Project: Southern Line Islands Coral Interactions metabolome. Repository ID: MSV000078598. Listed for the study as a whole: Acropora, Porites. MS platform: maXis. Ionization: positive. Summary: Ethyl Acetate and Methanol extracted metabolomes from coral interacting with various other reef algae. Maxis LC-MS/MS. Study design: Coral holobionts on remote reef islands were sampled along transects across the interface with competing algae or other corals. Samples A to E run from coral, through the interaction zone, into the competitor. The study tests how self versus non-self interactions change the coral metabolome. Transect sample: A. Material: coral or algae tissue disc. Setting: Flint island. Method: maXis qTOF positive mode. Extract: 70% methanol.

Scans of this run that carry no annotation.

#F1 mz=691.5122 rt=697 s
strong (>30%): 691.506 689.498 226.951 688.448 311.284
medium (5-30%): 688.544 577.368 225.039 155.073 294.937 651.348 658.316 279.078 373.935

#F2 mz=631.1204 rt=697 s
strong (>30%): 226.949 158.962 629.543
medium (5-30%): 560.503 362.925 216.923 518.349 294.931 628.496 628.538 425.309 527.487 223.099 325.200

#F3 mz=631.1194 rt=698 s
strong (>30%): 226.950 629.540
medium (5-30%): 627.536 158.964 108.080 628.536 207.087 545.457 249.136 498.279 207.901 531.497 114.089 289.146

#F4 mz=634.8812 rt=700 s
strong (>30%): 226.951
medium (5-30%): 362.916 294.938 283.269 158.959 573.398 311.288 632.105 227.952 236.161 461.309 415.213 197.116 365.194

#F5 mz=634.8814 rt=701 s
strong (>30%): 226.949 362.923
medium (5-30%): 632.497 294.936 430.912 633.115 248.156 294.764 631.508 363.034 521.365 302.202 434.968 56.931

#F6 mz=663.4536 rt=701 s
strong (>30%): 226.950 495.262 552.349 551.318 607.390 552.315 661.415 496.265 123.049 101.061 661.509 661.469 401.271 201.166

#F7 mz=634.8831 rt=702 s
strong (>30%): 226.951
medium (5-30%): 158.966 632.493 247.140 389.233 294.937 176.118 351.177 362.929 176.972 180.098 265.172 631.417 631.991

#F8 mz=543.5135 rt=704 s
strong (>30%): 543.511 541.495 541.353 540.779 193.081 123.078
medium (5-30%): 457.443 234.157 221.116 419.429 524.344 191.174 524.426 540.358

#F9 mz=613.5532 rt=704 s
strong (>30%): 613.548 611.533
medium (5-30%): 611.587 149.041 361.229 611.427 356.088 429.174 355.065 239.096 299.190 576.534 517.294 127.074

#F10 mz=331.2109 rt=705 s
strong (>30%): 331.206
medium (5-30%): 329.199 129.985 273.145 147.004 121.965 201.130 289.140 263.158 276.127 312.173 190.132 215.019 263.052

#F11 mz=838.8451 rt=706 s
strong (>30%): 430.915 226.950 362.925 294.940 498.896
medium (5-30%): 704.521 179.122 703.507 305.168 522.602 305.203 486.434 523.606 175.033

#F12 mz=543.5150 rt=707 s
strong (>30%): 543.510 541.493
medium (5-30%): 158.964 540.115 339.817 540.860 461.331 485.395 442.260 480.264 134.041 183.068 200.949 226.955

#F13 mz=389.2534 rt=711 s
strong (>30%): 389.250
medium (5-30%): 288.145 321.170 219.850 325.209 275.116 253.139 119.009 161.097 216.168 149.023 183.092 341.806 203.841

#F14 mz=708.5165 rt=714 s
strong (>30%): 704.505 705.537 226.947 705.501 607.364 663.452 352.894 117.093 706.139 335.181 459.440 175.126 507.910 706.504

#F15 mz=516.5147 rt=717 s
strong (>30%): 226.953 448.326 514.392 185.183 109.103 257.133 378.174 513.286 269.136 221.110 313.208 333.198 348.808 457.372

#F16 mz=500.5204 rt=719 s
strong (>30%): 158.964 500.517 226.950
medium (5-30%): 498.246 470.282 435.255 497.602 387.216 150.097 155.106 207.094 403.242 331.164 159.965

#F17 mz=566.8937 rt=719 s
strong (>30%): 226.951
medium (5-30%): 158.964 565.351 563.374 282.315 565.315 454.493 505.197 564.365 228.956 464.511 529.415 277.263 357.234

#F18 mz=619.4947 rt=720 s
strong (>30%): 617.453 259.135 158.969 617.393 329.131 165.050 239.028 279.119 316.203 603.384 179.073 559.471 339.191 391.280

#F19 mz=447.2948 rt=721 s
strong (>30%): 447.294
medium (5-30%): 445.302 445.353 445.264 235.129 412.704 399.233 387.309 445.179 195.096 245.110 260.020 385.313 305.179

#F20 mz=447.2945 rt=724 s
strong (>30%): 447.291
medium (5-30%): 445.287 445.360 445.241 226.951 107.970 387.295 445.325 389.298 263.129 329.206 252.165 444.310 223.095

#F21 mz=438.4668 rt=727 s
strong (>30%): 438.465
medium (5-30%): 171.058 279.117 214.217 125.060 374.300 107.084 137.058 181.080 277.036 283.166 109.062 150.138 371.341

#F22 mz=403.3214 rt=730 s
strong (>30%): 403.316 249.154 267.123 124.043 329.178 101.062 179.065 197.078 331.213 347.275 317.203 207.100 294.178 275.126

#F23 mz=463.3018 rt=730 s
strong (>30%): 463.305
medium (5-30%): 461.270 461.356 275.163 461.315 404.366 443.340 393.202 254.116 259.132 138.091 179.099 397.235 460.340

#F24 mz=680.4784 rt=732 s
strong (>30%): 551.350 608.401 677.443 677.456 267.173 678.805 179.108 663.459 130.897 454.505 665.450 648.958 333.278 552.330

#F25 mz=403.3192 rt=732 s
strong (>30%): 283.272 346.183 342.213 401.193 271.062 317.152 319.159 193.081 247.133 263.131 403.320 127.079 217.086 319.188

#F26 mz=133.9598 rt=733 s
strong (>30%): 121.090 106.064 120.078
medium (5-30%): 118.063 119.055 94.981 103.029 132.077 117.040 107.072 117.055 121.972 126.058

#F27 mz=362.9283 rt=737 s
strong (>30%): 158.962 361.273 226.954 361.200 361.209
medium (5-30%): 321.280 273.181 305.205 317.240 360.154 164.122 249.149 305.245 307.154

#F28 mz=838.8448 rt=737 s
strong (>30%): 430.910 566.886 702.865 634.881 498.902 294.939 522.598
medium (5-30%): 362.920 702.929 835.594 675.366 510.335 523.643 836.634

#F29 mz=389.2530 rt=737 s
strong (>30%): 389.250
medium (5-30%): 387.235 374.405 201.116 229.155 307.202 195.098 257.116 343.371 148.017 219.868 277.183 303.148 328.193

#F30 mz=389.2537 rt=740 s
strong (>30%): 389.248
medium (5-30%): 387.244 163.951 330.217 247.173 125.055 387.202 387.295 184.979 345.092 110.039 121.963 318.197 123.080

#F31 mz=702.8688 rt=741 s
strong (>30%): 226.949
medium (5-30%): 294.939 362.925 430.911 700.624 227.947 230.984 699.422 564.281 377.159 364.920 372.331 530.398 699.969

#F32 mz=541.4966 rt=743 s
strong (>30%): 539.475 541.491 539.327
medium (5-30%): 282.312 62.893 319.212 393.218 538.810 151.147 538.576 329.131 226.952 254.285 123.113

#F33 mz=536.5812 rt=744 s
strong (>30%): 536.577
medium (5-30%): 237.112 397.266 282.308 251.119 284.290 533.331 492.549 254.284 532.725 534.330 297.161 135.041 135.080

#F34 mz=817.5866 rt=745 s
strong (>30%): 522.594 817.589 226.949 523.589 815.711 362.918 430.908 291.945 279.158
medium (5-30%): 100.084 134.076 446.157 812.888 209.086

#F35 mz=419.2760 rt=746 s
strong (>30%): 417.290 401.292 417.241 417.329 121.107 281.209 185.114 357.204 305.212 292.126 294.141 293.173 317.128 168.118

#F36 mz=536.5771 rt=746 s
strong (>30%): 536.569 254.284 495.262
medium (5-30%): 497.265 179.074 288.198 135.115 534.384 137.140 223.091 284.328 533.336 97.095 446.370

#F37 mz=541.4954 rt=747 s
strong (>30%): 539.476 541.492 254.279
medium (5-30%): 510.836 497.846 226.950 369.187 509.276 494.587 357.268 470.346 335.255 486.366 539.331

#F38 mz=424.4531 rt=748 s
strong (>30%): 172.168 292.239 274.183 335.179 121.063 123.082 268.162 304.194 374.191 139.114 154.159 340.388 422.213 193.076

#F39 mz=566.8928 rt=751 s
strong (>30%): 226.949 158.964
medium (5-30%): 564.379 565.250 228.953 563.381 163.002 239.119 564.579 237.108 151.150 223.093 259.028 294.170

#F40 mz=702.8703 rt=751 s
strong (>30%): 226.949 362.924
medium (5-30%): 430.914 158.962 699.483 699.974 294.937 701.329 699.626 363.920 160.968 700.419 307.150 309.064

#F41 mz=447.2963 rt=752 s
strong (>30%): 447.290
medium (5-30%): 445.359 445.307 445.272 445.323 158.962 445.333 265.099 442.788 226.942 277.176 429.288 383.300 440.704

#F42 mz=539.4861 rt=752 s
strong (>30%): 536.581 537.578 254.281 539.481 226.945 158.960 282.313 153.096 255.125 197.074 393.270 165.081 240.269 252.180

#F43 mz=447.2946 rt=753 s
strong (>30%): 447.290 445.243
medium (5-30%): 445.351 175.954 225.071 389.238 161.058 263.154 319.224 121.103 188.975 381.198 387.223 75.940

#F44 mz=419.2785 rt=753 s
strong (>30%): 417.257 401.297 417.287 321.165 108.989 349.196 136.049 265.189 166.053 226.954 249.114 273.104 390.271 277.112

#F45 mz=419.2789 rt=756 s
strong (>30%): 419.274 417.287 193.082
medium (5-30%): 417.247 298.284 417.325 123.040 377.226 373.233 291.133 209.115 347.251 200.028 213.007

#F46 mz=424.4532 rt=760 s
strong (>30%): 424.450 172.166
medium (5-30%): 173.172 251.129 200.200 201.210 398.005 228.241 181.091 139.072 100.080 295.157 229.237 237.150

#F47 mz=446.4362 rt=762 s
strong (>30%): 444.367 109.097 385.310 193.049 173.028 319.236 413.275 411.242 231.105 247.092 307.115 372.225 443.354 104.015

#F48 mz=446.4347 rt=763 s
strong (>30%): 446.438 265.103 335.180 389.240 385.269 403.327 109.104 243.936 400.240 137.094 158.963 427.191 139.073 233.104

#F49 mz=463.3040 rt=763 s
strong (>30%): 463.301 461.266
medium (5-30%): 461.320 461.356 261.112 366.738 361.236 389.259 113.976 153.052 371.242 114.843 235.128 140.081

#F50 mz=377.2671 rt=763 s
strong (>30%): 375.247 375.225 205.128 163.073 299.193 151.074 319.186 208.097
medium (5-30%): 125.023 141.132 222.993 329.123 106.942 191.063

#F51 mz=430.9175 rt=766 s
strong (>30%): 158.964 226.948
medium (5-30%): 429.243 375.330 361.228 105.073 121.105 365.192 97.115 185.015 119.096 271.158 372.219 295.093

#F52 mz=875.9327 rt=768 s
strong (>30%): 424.446 425.454
medium (5-30%): 523.599 226.950 430.908 522.599 498.898 362.922 566.889 372.001 181.080 533.998 213.108 443.751

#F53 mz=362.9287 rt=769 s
strong (>30%): 158.961 361.232 361.268 226.947 361.160 361.171 159.969 193.076 275.197 360.380
medium (5-30%): 221.108 251.133 90.979 252.132

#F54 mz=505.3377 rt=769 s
strong (>30%): 505.332 503.370 503.386 503.292 503.322 503.330
medium (5-30%): 335.187 301.168 503.404 372.819 391.210 502.456 337.242 121.063

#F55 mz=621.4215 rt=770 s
strong (>30%): 621.418
medium (5-30%): 226.951 619.513 216.924 227.951 123.116 284.303 221.148 459.295 293.225 179.179 619.550 90.978 223.094

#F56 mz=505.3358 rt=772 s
strong (>30%): 505.332 503.332
medium (5-30%): 437.225 503.400 223.092 301.079 503.286 502.534 502.438 235.123 284.307 503.524 109.095 277.176

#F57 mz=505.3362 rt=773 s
strong (>30%): 505.336 503.321
medium (5-30%): 485.394 391.238 403.362 503.286 261.148 438.799 471.764 121.066 277.184 164.920 326.148 465.529

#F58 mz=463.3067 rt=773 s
strong (>30%): 461.307 235.132 461.270 461.357 401.306 182.114 395.454 127.036 346.200 403.242 353.116 251.128 127.106 163.145

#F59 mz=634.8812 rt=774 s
strong (>30%): 226.951
medium (5-30%): 362.927 158.962 522.596 159.965 565.374 363.172 175.932 226.748 522.804 244.979 419.269 227.954 292.187

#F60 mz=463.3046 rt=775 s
strong (>30%): 463.303 461.357 461.281
medium (5-30%): 419.167 281.047 227.144 295.100 153.051 278.095 372.206 261.070 460.388 188.112 289.218

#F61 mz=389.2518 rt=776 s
strong (>30%): 389.248
medium (5-30%): 387.231 387.193 262.109 363.682 124.118 320.223 387.276 251.090 284.168 371.197 123.963 161.094 183.065

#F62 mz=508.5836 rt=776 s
strong (>30%): 508.577 506.345
medium (5-30%): 505.332 371.167 254.280 478.281 284.299 149.123 208.895 485.131 161.089 263.148 443.235 193.029

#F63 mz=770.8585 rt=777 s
strong (>30%): 226.950 362.925 430.910
medium (5-30%): 522.598 498.907 158.961 294.937 702.432 139.956 315.197 348.974 418.262 504.314 767.646

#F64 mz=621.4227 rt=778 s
strong (>30%): 621.422 226.948
medium (5-30%): 619.365 144.076 197.111 417.276 282.305 465.307 565.336 604.605 618.423 563.369 293.171 619.525

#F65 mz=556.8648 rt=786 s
strong (>30%): 226.949 216.922 218.916 352.895 554.891 362.919 138.097
medium (5-30%): 395.425 523.327 234.910 364.976 350.990 283.322 333.348

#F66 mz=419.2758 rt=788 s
strong (>30%): 419.274 146.979
medium (5-30%): 315.225 309.172 399.244 214.989 265.128 90.975 221.108 309.102 151.117 125.104 140.079 171.063

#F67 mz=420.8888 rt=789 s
strong (>30%): 419.272 158.961 216.922
medium (5-30%): 226.948 242.923 191.063 221.116 418.316 305.199 221.143 260.131 298.911 181.083 381.164

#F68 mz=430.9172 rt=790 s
strong (>30%): 158.962
medium (5-30%): 226.950 90.976 311.301 429.159 247.066 413.256 159.969 108.080 181.173 391.144
weak (<5%): 182.005 429.293 133.017

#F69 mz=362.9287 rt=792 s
strong (>30%): 158.961
medium (5-30%): 90.977 361.215 91.004 226.952 276.117 218.801 330.197 224.127 203.052 193.047 185.031 167.073 104.991

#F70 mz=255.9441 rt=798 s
strong (>30%): 158.925 176.933 176.900 99.080 194.942 122.051 194.904 200.947 96.907 218.886 181.059 183.914 140.913 96.927

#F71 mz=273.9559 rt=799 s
strong (>30%): 140.916 158.927 176.935 141.906 204.925 239.936
medium (5-30%): 186.950 109.060 145.975 245.842 248.891 130.930 198.076 208.883

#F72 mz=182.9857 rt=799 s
strong (>30%): 116.971 126.968 97.968 98.960 99.934 102.968 140.949 120.936 113.965 101.950 63.885 127.957 140.893 137.904

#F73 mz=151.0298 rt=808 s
strong (>30%): 134.944 106.069 105.079 116.932 119.897

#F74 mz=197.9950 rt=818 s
strong (>30%): 156.969 174.973 158.967 157.959 121.953 109.101 130.011 194.973 150.954 176.978 149.911 104.928 114.949 122.844

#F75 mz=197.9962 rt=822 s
strong (>30%): 120.953 156.957 140.956 138.960 156.973 150.956 151.000 157.964 174.973 96.893 111.949 124.997 179.064 158.969

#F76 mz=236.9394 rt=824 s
strong (>30%): 183.916 133.098 165.902 205.164 182.941 194.890 206.901 197.908 193.932 172.941 149.904 211.971 191.950 214.882

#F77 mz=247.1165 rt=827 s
strong (>30%): 135.053 158.925 185.929 129.067 167.920
medium (5-30%): 115.963 136.063 206.944 174.988 241.935 100.992 163.048 198.954 176.908

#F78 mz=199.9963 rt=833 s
strong (>30%): 140.953 156.961 174.975 176.981 158.968 122.946 93.062 175.988 192.982 108.958 120.952 118.922 106.989 120.936
